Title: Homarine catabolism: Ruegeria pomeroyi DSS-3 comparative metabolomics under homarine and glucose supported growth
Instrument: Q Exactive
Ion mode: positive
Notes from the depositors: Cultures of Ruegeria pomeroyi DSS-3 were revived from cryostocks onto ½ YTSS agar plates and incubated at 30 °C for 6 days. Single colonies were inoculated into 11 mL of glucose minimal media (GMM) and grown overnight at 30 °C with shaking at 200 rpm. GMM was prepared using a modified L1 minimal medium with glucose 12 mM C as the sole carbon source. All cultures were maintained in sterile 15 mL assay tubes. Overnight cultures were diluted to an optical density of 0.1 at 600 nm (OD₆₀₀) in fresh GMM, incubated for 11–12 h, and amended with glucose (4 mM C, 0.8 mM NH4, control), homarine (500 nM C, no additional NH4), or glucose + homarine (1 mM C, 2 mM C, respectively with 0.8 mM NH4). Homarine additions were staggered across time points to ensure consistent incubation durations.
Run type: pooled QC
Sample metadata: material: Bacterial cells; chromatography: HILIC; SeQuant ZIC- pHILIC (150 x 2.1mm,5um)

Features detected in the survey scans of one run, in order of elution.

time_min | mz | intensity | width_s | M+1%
23.58 | 92.037 | 3.5e4 | 9 | -
23.58 | 91.042 | 1.8e4 | 5 | -
23.58 | 125.096 | 1.7e4 | 23 | -
23.59 | 185.941 | 2.2e4 | 19 | -
23.59 | 201.973 | 1.7e4 | 22 | -
23.61 | 199.950 | 2.5e4 | 29 | -
23.63 | 304.937 | 3.3e4 | 35 | -
23.63 | 121.973 | 1.7e4 | 11 | -
23.64 | 140.017 | 3.7e4 | 15 | -
23.64 | 327.944 | 2.4e4 | 64 | -
23.64 | 163.075 | 2.1e4 | 16 | -
23.64 | 105.074 | 1.8e4 | 11 | -
23.66 | 181.939 | 5.3e4 | 35 | -
23.66 | 260.912 | 2.1e4 | 6 | -
23.66 | 226.053 | 2.0e4 | 25 | -
23.67 | 127.050 | 2.6e4 | 17 | -
23.67 | 174.001 | 2.2e4 | 54 | -
23.67 | 173.001 | 1.9e4 | 28 | -
23.67 | 185.058 | 1.8e4 | 6 | -
23.67 | 255.963 | 1.8e4 | 6 | -
23.67 | 186.112 | 1.6e4 | 8 | -
23.69 | 156.983 | 3.8e4 | 9 | -
23.70 | 127.087 | 4.3e4 | 28 | -
23.70 | 140.067 | 4.2e4 | 47 | -
23.70 | 158.118 | 2.6e4 | 27 | -
23.70 | 183.102 | 2.3e4 | 25 | -
23.70 | 234.134 | 1.9e4 | 14 | -
23.70 | 146.081 | 1.7e4 | 16 | -
23.72 | 221.017 | 3.6e4 | 68 | -
23.72 | 200.034 | 2.8e4 | 111 | -
23.72 | 226.937 | 2.5e4 | 25 | -
23.72 | 392.287 | 2.4e4 | 28 | -
23.72 | 199.169 | 2.0e4 | 20 | -
23.72 | 333.008 | 1.8e4 | 7 | -
23.72 | 259.963 | 1.7e4 | 10 | -
23.72 | 245.020 | 1.7e4 | 7 | -
23.73 | 172.097 | 2.2e4 | 27 | -
23.73 | 169.122 | 2.1e4 | 28 | -
23.73 | 131.974 | 1.8e4 | 11 | -
23.75 | 184.057 | 1.1e5 | 121 | -
23.75 | 94.546 | 4.3e4 | 13 | -
23.75 | 139.050 | 2.4e4 | 31 | -
23.75 | 187.056 | 2.1e4 | 23 | -
23.75 | 208.039 | 1.9e4 | 18 | -
23.75 | 149.060 | 1.9e4 | 34 | -
23.77 | 154.990 | 1.2e5 | 46 | -
23.77 | 196.017 | 3.1e4 | 23 | -
23.77 | 198.149 | 2.5e4 | 10 | -
23.77 | 112.076 | 2.4e4 | 51 | -
23.77 | 270.012 | 2.0e4 | 22 | -
23.77 | 126.092 | 2.0e4 | 10 | -
23.77 | 229.072 | 1.8e4 | 36 | -
23.77 | 122.970 | 1.8e4 | 6 | -
23.77 | 199.054 | 1.7e4 | 13 | -
23.77 | 150.103 | 1.7e4 | 9 | -
23.78 | 225.207 | 1.7e4 | 19 | -
23.80 | 161.041 | 2.6e4 | 29 | -
23.80 | 183.082 | 2.3e4 | 7 | -
23.80 | 222.113 | 2.1e4 | 24 | -
23.80 | 225.984 | 1.8e4 | 7 | -
23.80 | 170.092 | 1.7e4 | 6 | -
23.80 | 274.986 | 1.7e4 | 11 | -
23.81 | 130.098 | 6.9e4 | 13 | -
23.81 | 104.908 | 2.3e4 | 45 | -
23.81 | 127.075 | 2.3e4 | 14 | -
23.81 | 60.082 | 2.1e4 | 7 | -
23.81 | 82.027 | 2.1e4 | 17 | -
23.81 | 150.091 | 2.1e4 | 7 | -
23.81 | 254.999 | 1.9e4 | 20 | -
23.81 | 187.978 | 1.7e4 | 7 | -
23.83 | 90.056 | 8.2e4 | 9 | -
23.83 | 171.138 | 2.4e4 | 19 | -
23.83 | 196.974 | 2.2e4 | 69 | -
23.83 | 101.028 | 2.2e4 | 17 | -
23.83 | 141.014 | 2.1e4 | 90 | -
23.84 | 186.054 | 2.2e4 | 19 | -
23.84 | 244.935 | 2.1e4 | 7 | -
23.86 | 127.050 | 2.4e4 | 13 | -
23.86 | 188.128 | 2.0e4 | 43 | -
23.86 | 155.082 | 2.0e4 | 11 | -
23.86 | 216.005 | 1.8e4 | 18 | -
23.86 | 202.922 | 1.8e4 | 9 | -
23.86 | 462.147 | 1.7e4 | 9 | -
23.86 | 208.967 | 1.7e4 | 9 | -
23.88 | 198.001 | 4.1e4 | 127 | -
23.88 | 222.953 | 2.7e4 | 65 | -
23.88 | 101.060 | 2.2e4 | 36 | -
23.88 | 181.122 | 1.6e4 | 16 | -
23.89 | 94.546 | 6.1e4 | 11 | -
23.89 | 126.041 | 4.3e4 | 50 | -
23.89 | 138.028 | 2.1e4 | 13 | -
23.91 | 60.058 | 9.0e4 | 61 | -
23.91 | 217.107 | 4.0e4 | 108 | -
23.91 | 127.075 | 2.2e4 | 4 | -
23.91 | 154.086 | 2.2e4 | 6 | -
23.91 | 128.107 | 2.0e4 | 12 | -
23.91 | 157.122 | 1.8e4 | 33 | -
23.91 | 197.972 | 1.7e4 | 7 | -
23.92 | 119.040 | 1.2e5 | 122 | -
23.92 | 110.009 | 2.2e4 | 14 | -
23.92 | 102.013 | 2.0e4 | 17 | -
23.92 | 255.962 | 1.7e4 | 6 | -
23.94 | 120.056 | 2.2e4 | 17 | -
23.94 | 240.142 | 2.2e4 | 59 | -
23.95 | 244.191 | 2.7e4 | 125 | -
23.95 | 136.950 | 1.9e4 | 15 | -
23.95 | 89.080 | 1.6e4 | 22 | -
23.97 | 127.050 | 2.7e4 | 7 | -
23.97 | 154.061 | 1.7e4 | 10 | -
23.98 | 198.185 | 2.8e4 | 50 | -
23.98 | 139.087 | 2.8e4 | 16 | -
23.98 | 122.060 | 2.6e4 | 34 | -
23.98 | 112.076 | 2.2e4 | 10 | -
23.98 | 123.117 | 1.8e4 | 6 | -
23.98 | 198.149 | 1.7e4 | 7 | -
23.98 | 148.087 | 1.7e4 | 6 | -
24.00 | 224.055 | 3.1e4 | 19 | -
24.00 | 110.060 | 2.8e4 | 60 | -
24.00 | 112.112 | 1.8e4 | 9 | -
24.01 | 144.052 | 2.4e4 | 16 | -
24.01 | 150.066 | 2.0e4 | 8 | -
24.01 | 163.075 | 2.0e4 | 20 | -
24.03 | 95.044 | 8.3e4 | 38 | -
24.03 | 112.056 | 3.1e4 | 20 | -
24.03 | 125.091 | 1.7e4 | 6 | -
24.03 | 88.059 | 1.7e4 | 14 | -
24.05 | 143.107 | 2.8e4 | 50 | -
24.05 | 103.551 | 2.6e4 | 12 | -
24.05 | 160.108 | 2.6e4 | 8 | -
24.05 | 226.932 | 2.5e4 | 21 | -
24.05 | 244.033 | 1.8e4 | 8 | -
24.06 | 167.107 | 3.7e4 | 9 | -
24.06 | 127.062 | 3.4e4 | 34 | -
24.06 | 139.061 | 2.7e4 | 33 | -
24.06 | 142.996 | 2.1e4 | 20 | -
24.08 | 140.017 | 4.1e4 | 9 | -
24.08 | 127.050 | 2.5e4 | 5 | -
24.08 | 396.970 | 2.1e4 | 12 | -
24.08 | 158.154 | 1.7e4 | 7 | -
24.08 | 121.076 | 1.7e4 | 7 | -
24.09 | 84.012 | 6.7e4 | 112 | -
24.09 | 97.065 | 2.8e4 | 59 | -
24.09 | 206.934 | 2.4e4 | 32 | -
24.09 | 199.169 | 2.3e4 | 7 | -
24.09 | 175.990 | 1.6e4 | 10 | -
24.11 | 127.050 | 2.5e4 | 10 | -
24.11 | 146.081 | 1.9e4 | 18 | -
24.11 | 142.086 | 1.8e4 | 5 | -
24.12 | 227.018 | 3.8e4 | 7 | -
24.12 | 127.075 | 2.4e4 | 13 | -
24.12 | 109.065 | 2.1e4 | 23 | -
24.12 | 125.096 | 2.0e4 | 25 | -
24.14 | 101.027 | 1.1e5 | 6 | -
24.14 | 170.027 | 4.2e4 | 47 | -
24.14 | 157.979 | 3.7e4 | 78 | -
24.14 | 113.060 | 2.3e4 | 43 | -
24.14 | 171.138 | 2.2e4 | 16 | -
24.14 | 199.054 | 1.7e4 | 12 | -
24.15 | 61.051 | 2.6e4 | 36 | -
24.15 | 123.117 | 2.3e4 | 12 | -
24.15 | 234.134 | 2.1e4 | 7 | -
24.15 | 223.058 | 2.0e4 | 10 | -
24.17 | 157.086 | 3.0e4 | 31 | -
24.17 | 244.935 | 2.7e4 | 15 | -
24.17 | 145.061 | 2.4e4 | 17 | -
24.17 | 207.073 | 2.1e4 | 7 | -
24.18 | 247.983 | 3.9e4 | 111 | -
24.18 | 222.113 | 2.3e4 | 16 | -
24.18 | 166.050 | 2.2e4 | 20 | -
24.20 | 272.143 | 2.5e4 | 7 | -
24.20 | 83.536 | 2.4e4 | 15 | -
24.20 | 240.143 | 2.2e4 | 11 | -
24.20 | 105.045 | 1.7e4 | 8 | -
24.22 | 327.943 | 2.8e4 | 25 | -
24.22 | 127.075 | 2.1e4 | 9 | -
24.22 | 279.159 | 2.1e4 | 11 | -
24.23 | 102.022 | 1.5e5 | 85 | -
24.23 | 111.039 | 1.2e5 | 67 | -
24.23 | 99.092 | 9.2e4 | 26 | -
24.23 | 110.009 | 2.7e4 | 6 | -
24.23 | 144.052 | 2.6e4 | 5 | -
24.23 | 145.934 | 2.1e4 | 89 | -
24.23 | 184.081 | 1.9e4 | 10 | -
24.25 | 101.026 | 1.5e5 | 49 | -
24.25 | 105.066 | 6.7e4 | 8 | -
24.25 | 174.113 | 3.7e4 | 50 | -
24.25 | 160.023 | 3.1e4 | 37 | -
24.25 | 134.999 | 3.1e4 | 17 | -
24.25 | 114.103 | 2.2e4 | 4 | -
24.26 | 154.948 | 5.5e4 | 76 | -
24.26 | 203.993 | 3.3e4 | 12 | -
24.26 | 157.074 | 2.9e4 | 15 | -
24.26 | 123.067 | 2.7e4 | 28 | -
24.26 | 183.061 | 2.3e4 | 9 | -
24.26 | 214.971 | 2.2e4 | 13 | -
24.28 | 169.122 | 2.6e4 | 29 | -
24.28 | 107.061 | 2.1e4 | 13 | -
24.28 | 126.092 | 2.0e4 | 13 | -
24.28 | 172.116 | 1.7e4 | 8 | -
24.30 | 114.075 | 3.0e4 | 21 | -
24.31 | 127.050 | 3.2e4 | 7 | -
24.31 | 105.074 | 2.6e4 | 46 | -
24.31 | 181.122 | 2.4e4 | 16 | -
24.31 | 97.065 | 2.2e4 | 6 | -
24.31 | 112.095 | 2.1e4 | 18 | -
24.33 | 284.988 | 5.7e4 | 139 | -
24.33 | 212.938 | 3.9e4 | 42 | -
24.33 | 122.547 | 3.4e4 | 43 | -
24.33 | 107.086 | 2.5e4 | 26 | -
24.33 | 96.081 | 2.2e4 | 9 | -
24.34 | 216.095 | 6.1e4 | 10 | -
24.34 | 160.012 | 3.8e4 | 24 | -
24.34 | 112.056 | 3.3e4 | 9 | -
24.34 | 77.039 | 3.1e4 | 49 | -
24.34 | 283.954 | 2.6e4 | 7 | -
24.36 | 125.986 | 5.3e4 | 57 | -
24.36 | 241.155 | 4.4e4 | 37 | -
24.36 | 124.051 | 3.4e4 | 62 | -
24.36 | 178.023 | 2.5e4 | 15 | -
24.37 | 161.050 | 1.3e5 | 125 | -
24.37 | 94.547 | 3.9e4 | 6 | -
24.37 | 172.072 | 3.8e4 | 20 | -
24.37 | 98.995 | 3.5e4 | 25 | -
24.37 | 139.087 | 3.2e4 | 44 | -
24.37 | 128.107 | 2.7e4 | 10 | -
24.37 | 101.028 | 2.5e4 | 20 | -
24.37 | 139.112 | 2.5e4 | 15 | -
24.37 | 178.123 | 2.2e4 | 8 | -
24.37 | 84.081 | 1.8e4 | 11 | -
24.39 | 169.046 | 1.4e5 | 79 | -
24.39 | 331.011 | 5.8e4 | 61 | -
24.39 | 108.045 | 3.2e4 | 16 | -
24.39 | 89.080 | 2.5e4 | 19 | -
24.40 | 175.039 | 6.9e4 | 39 | -
24.40 | 161.041 | 4.7e4 | 54 | -
24.40 | 328.978 | 4.7e4 | 125 | -
24.40 | 190.957 | 4.3e4 | 31 | -
24.40 | 201.089 | 3.5e4 | 8 | -
24.40 | 154.061 | 3.0e4 | 38 | -
24.40 | 232.984 | 2.9e4 | 8 | -
24.40 | 226.928 | 2.9e4 | 16 | -
24.40 | 152.118 | 2.8e4 | 24 | -
24.40 | 160.072 | 2.8e4 | 17 | -
24.40 | 179.010 | 2.7e4 | 34 | -
24.40 | 143.093 | 2.7e4 | 27 | -
24.40 | 137.071 | 2.5e4 | 23 | -
24.40 | 224.055 | 2.4e4 | 9 | -
24.40 | 132.102 | 1.9e4 | 8 | -
24.42 | 304.937 | 2.4e4 | 8 | -
24.42 | 392.288 | 2.3e4 | 10 | -
24.42 | 74.044 | 2.2e4 | 20 | -
24.42 | 100.059 | 2.0e4 | 16 | -
24.43 | 96.958 | 8.1e4 | 75 | -
24.43 | 143.997 | 4.3e4 | 32 | -
24.43 | 114.103 | 4.1e4 | 8 | -
24.43 | 129.122 | 3.5e4 | 6 | -
24.43 | 61.050 | 3.2e4 | 20 | -
24.43 | 202.067 | 2.9e4 | 33 | -
24.43 | 180.124 | 2.8e4 | 17 | -
24.43 | 197.972 | 2.6e4 | 7 | -
24.43 | 123.117 | 1.9e4 | 6 | -
24.45 | 229.143 | 3.6e4 | 17 | -
24.45 | 83.536 | 2.6e4 | 7 | -
24.45 | 159.076 | 2.4e4 | 6 | -
24.47 | 173.993 | 1.2e5 | 90 | -
24.47 | 130.933 | 5.3e4 | 78 | -
24.47 | 127.050 | 4.0e4 | 14 | -
24.47 | 171.043 | 3.0e4 | 44 | -
24.47 | 171.088 | 2.5e4 | 10 | -
24.47 | 195.088 | 1.8e4 | 6 | -
24.48 | 177.072 | 5.4e4 | 29 | -
24.48 | 185.023 | 4.6e4 | 48 | -
24.48 | 197.103 | 2.9e4 | 10 | -
24.48 | 185.104 | 2.2e4 | 14 | -
24.48 | 195.124 | 2.1e4 | 12 | -
24.48 | 109.065 | 2.0e4 | 10 | -
24.50 | 179.061 | 6.2e4 | 14 | -
24.50 | 153.033 | 4.7e4 | 116 | -
24.50 | 61.051 | 3.6e4 | 22 | -
24.50 | 184.037 | 2.8e4 | 35 | -
24.50 | 148.087 | 2.6e4 | 7 | -
24.50 | 120.056 | 2.1e4 | 24 | -
24.50 | 302.998 | 1.9e4 | 8 | -
24.50 | 123.075 | 1.9e4 | 11 | -
24.51 | 167.013 | 1.0e5 | 126 | -
24.51 | 102.034 | 9.7e4 | 75 | -
24.51 | 122.060 | 4.0e4 | 34 | -
24.51 | 187.056 | 3.7e4 | 60 | -
24.51 | 202.086 | 2.9e4 | 43 | -
24.51 | 244.191 | 2.7e4 | 30 | -
24.51 | 183.102 | 2.7e4 | 18 | -
24.51 | 221.017 | 2.5e4 | 7 | -
24.51 | 142.086 | 2.5e4 | 18 | -
24.51 | 185.127 | 2.1e4 | 13 | -
24.53 | 241.019 | 3.8e4 | 12 | -
24.53 | 150.066 | 2.5e4 | 17 | -
24.53 | 144.138 | 2.4e4 | 7 | -
24.53 | 157.108 | 2.1e4 | 20 | -
24.54 | 226.925 | 2.9e4 | 23 | -
24.54 | 157.074 | 2.5e4 | 12 | -
24.56 | 216.096 | 7.5e4 | 22 | -
24.56 | 159.008 | 4.9e4 | 53 | -
24.56 | 259.147 | 4.5e4 | 44 | -
24.56 | 104.050 | 3.5e4 | 42 | -
24.56 | 226.053 | 2.2e4 | 8 | -
24.56 | 154.044 | 2.1e4 | 9 | -
24.57 | 176.026 | 6.3e4 | 69 | -
24.57 | 160.062 | 6.1e4 | 53 | -
24.57 | 170.118 | 3.4e4 | 50 | -
24.57 | 127.075 | 3.4e4 | 23 | -
24.57 | 252.144 | 3.2e4 | 30 | -
24.57 | 139.112 | 3.1e4 | 10 | -
24.57 | 229.073 | 1.9e4 | 7 | -
24.59 | 71.061 | 4.2e4 | 18 | -
24.59 | 146.030 | 3.7e4 | 58 | -
24.59 | 155.107 | 3.3e4 | 47 | -
24.59 | 91.042 | 2.3e4 | 9 | -
24.59 | 177.026 | 2.2e4 | 6 | -
24.60 | 120.033 | 6.7e4 | 59 | -
24.60 | 127.050 | 3.1e4 | 4 | -
24.60 | 142.004 | 3.0e4 | 8 | -
24.60 | 172.097 | 2.9e4 | 13 | -
24.60 | 128.107 | 2.6e4 | 17 | -
24.60 | 198.185 | 2.4e4 | 11 | -
24.60 | 144.102 | 2.3e4 | 8 | -
24.60 | 151.072 | 2.2e4 | 8 | -
24.60 | 163.075 | 2.2e4 | 11 | -
24.60 | 183.062 | 2.0e4 | 8 | -
24.60 | 186.054 | 1.9e4 | 9 | -
24.62 | 119.069 | 7.6e4 | 97 | -
24.62 | 88.096 | 5.0e4 | 14 | -
24.62 | 103.551 | 3.8e4 | 17 | -
24.62 | 97.065 | 3.3e4 | 25 | -
24.62 | 206.934 | 2.8e4 | 17 | -
24.62 | 135.102 | 2.8e4 | 95 | -
24.62 | 122.045 | 2.6e4 | 15 | -
24.62 | 142.996 | 2.4e4 | 8 | -
24.62 | 236.953 | 2.2e4 | 8 | -
24.64 | 213.099 | 6.1e4 | 77 | -
24.64 | 127.050 | 3.7e4 | 10 | -
24.64 | 226.180 | 2.5e4 | 21 | -
24.65 | 120.024 | 1.1e5 | 75 | -
24.65 | 233.980 | 3.9e4 | 40 | -
24.65 | 101.985 | 3.8e4 | 82 | -
24.65 | 311.966 | 3.3e4 | 31 | -
24.65 | 240.142 | 2.8e4 | 14 | -
24.67 | 158.015 | 1.2e5 | 71 | -
24.67 | 132.966 | 7.5e4 | 27 | -
24.67 | 159.016 | 3.9e4 | 55 | -
24.67 | 165.064 | 3.4e4 | 49 | -
24.67 | 156.983 | 2.9e4 | 20 | -
24.67 | 150.027 | 2.5e4 | 8 | -
24.67 | 414.981 | 2.3e4 | 8 | -
24.67 | 146.081 | 2.3e4 | 6 | -
24.67 | 345.942 | 2.3e4 | 6 | -
24.67 | 92.071 | 2.2e4 | 10 | -
24.67 | 496.918 | 2.1e4 | 10 | -
24.67 | 123.832 | 1.9e4 | 12 | -
24.68 | 140.004 | 3.4e4 | 40 | -
24.68 | 123.081 | 3.2e4 | 25 | -
24.68 | 107.086 | 2.8e4 | 9 | -
24.68 | 222.113 | 2.6e4 | 8 | -
24.68 | 108.058 | 2.4e4 | 15 | -
24.68 | 123.117 | 2.4e4 | 13 | -
24.70 | 140.017 | 4.6e4 | 33 | -
24.70 | 224.055 | 2.8e4 | 5 | -
24.70 | 157.122 | 2.4e4 | 15 | -
24.70 | 158.154 | 2.3e4 | 17 | -
24.70 | 125.060 | 2.1e4 | 5 | -
24.70 | 156.102 | 2.0e4 | 5 | -
24.70 | 161.999 | 1.9e4 | 6 | -
24.71 | 113.046 | 4.1e4 | 24 | -
24.71 | 82.027 | 3.2e4 | 47 | -
24.71 | 174.001 | 2.1e4 | 6 | -
24.71 | 144.138 | 1.9e4 | 7 | -
24.73 | 85.051 | 4.6e4 | 39 | -
24.73 | 195.065 | 3.9e4 | 41 | -
24.73 | 172.108 | 3.1e4 | 29 | -
24.73 | 97.065 | 2.8e4 | 7 | -
24.73 | 152.118 | 2.7e4 | 5 | -
24.74 | 129.066 | 1.2e5 | 54 | -
24.74 | 279.159 | 3.3e4 | 22 | -
24.74 | 302.998 | 3.2e4 | 16 | -
24.76 | 94.547 | 4.2e4 | 25 | -
24.76 | 227.018 | 2.5e4 | 13 | -
24.76 | 136.950 | 2.5e4 | 30 | -
24.76 | 229.072 | 1.9e4 | 6 | -
24.77 | 171.959 | 6.3e4 | 134 | -
24.77 | 314.998 | 3.1e4 | 19 | -
24.77 | 234.134 | 2.9e4 | 12 | -
24.79 | 134.013 | 8.2e4 | 57 | -
24.79 | 119.036 | 7.1e4 | 58 | -
24.79 | 112.056 | 4.7e4 | 14 | -
24.79 | 199.169 | 3.1e4 | 28 | -
24.80 | 161.059 | 7.5e4 | 67 | -
24.80 | 94.546 | 5.8e4 | 19 | -
24.80 | 138.034 | 4.2e4 | 15 | -
24.80 | 202.922 | 4.0e4 | 6 | -
24.80 | 179.997 | 3.9e4 | 69 | -
24.80 | 216.006 | 2.3e4 | 5 | -
